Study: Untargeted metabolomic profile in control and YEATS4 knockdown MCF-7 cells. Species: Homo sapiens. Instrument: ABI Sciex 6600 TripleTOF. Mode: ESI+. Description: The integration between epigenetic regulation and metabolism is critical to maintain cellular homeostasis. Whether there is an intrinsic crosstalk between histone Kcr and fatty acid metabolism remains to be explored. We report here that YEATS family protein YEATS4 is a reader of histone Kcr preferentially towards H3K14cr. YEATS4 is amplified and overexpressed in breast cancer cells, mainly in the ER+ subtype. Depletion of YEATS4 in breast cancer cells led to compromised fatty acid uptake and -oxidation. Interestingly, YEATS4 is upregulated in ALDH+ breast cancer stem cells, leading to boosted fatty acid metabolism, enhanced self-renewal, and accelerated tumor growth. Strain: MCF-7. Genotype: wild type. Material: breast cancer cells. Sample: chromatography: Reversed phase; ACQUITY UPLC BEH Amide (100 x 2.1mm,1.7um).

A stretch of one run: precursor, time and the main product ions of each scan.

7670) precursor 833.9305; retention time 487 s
strong (>30%): 69.070 70.065 86.101 102.056 148.064 187.083 241.092 413.229 413.706 564.505 811.212
medium (5-30%): 193.930 200.112 205.006 211.148 226.131 244.135 247.104

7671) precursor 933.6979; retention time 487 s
strong (>30%): 72.082 86.099 120.082 244.104 357.164 470.245 709.363
medium (5-30%): 84.047 101.074 104.060 159.078 186.094 187.083 229.095 246.115 300.130 319.218 399.203

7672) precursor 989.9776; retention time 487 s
strong (>30%): 72.084 86.101 104.052 120.084 136.081 218.151 244.102 300.128 319.213 413.218 470.239 957.205 957.527
medium (5-30%): 187.077 357.164 450.257 451.250 514.267

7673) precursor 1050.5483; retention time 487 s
strong (>30%): 72.084 86.096 120.084 218.155 219.157 244.098 319.208 357.188 450.257 470.248 746.358 832.424 972.523 1038.337
medium (5-30%): 184.079 201.095 229.089 230.088

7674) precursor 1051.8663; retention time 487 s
strong (>30%): 72.084 86.101 187.079 189.076 218.153 226.089 229.123 244.095 319.213 357.161 470.257 581.290 709.359 1002.527 1003.368 1006.019 1049.539 1049.726

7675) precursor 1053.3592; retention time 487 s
strong (>30%): 70.071 72.084 86.097 120.086 184.081 242.150 244.109 276.303 300.130 319.203 357.148 470.251 955.523 956.536 972.321 1050.655 1051.671 1053.363

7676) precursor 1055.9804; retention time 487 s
strong (>30%): 86.097 114.057 187.083 300.130 406.186 413.226 470.245 471.245 956.509 972.120 998.460 1047.036 1050.723 1052.223 1053.226 1053.431 1053.636 1055.982

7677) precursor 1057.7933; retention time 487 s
strong (>30%): 300.130 1025.867 1037.970 1050.031 1053.321 1053.536 1053.919 1054.900 1055.101 1055.370 1055.850 1056.046 1057.796
medium (5-30%): 210.861 218.155 267.175 278.088 283.149

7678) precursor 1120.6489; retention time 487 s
strong (>30%): 319.213 326.153 572.279 956.549 995.150 1038.749 1055.900 1057.188 1057.490 1057.714 1057.842 1057.974 1058.093 1063.141 1076.546 1086.367 1118.709 1119.104

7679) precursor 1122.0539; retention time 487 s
strong (>30%): 86.096 104.066 218.157 244.095 319.215 357.150 450.245 470.233 554.271 581.314 685.323 709.348 809.500 874.907 925.869 957.527 969.335 1119.376

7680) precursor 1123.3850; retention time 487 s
strong (>30%): 129.106 319.213 357.158 470.239 832.387 963.010 1022.718 1038.749 1060.966 1069.341 1074.435 1084.579 1105.011 1105.563 1105.778 1114.712 1120.773 1121.178

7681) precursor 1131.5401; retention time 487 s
strong (>30%): 70.069 86.099 101.076 159.083 169.103 187.077 274.141 275.152 300.133 319.210 563.024 965.676 1009.342 1122.110 1123.179 1123.316 1123.447 1123.575
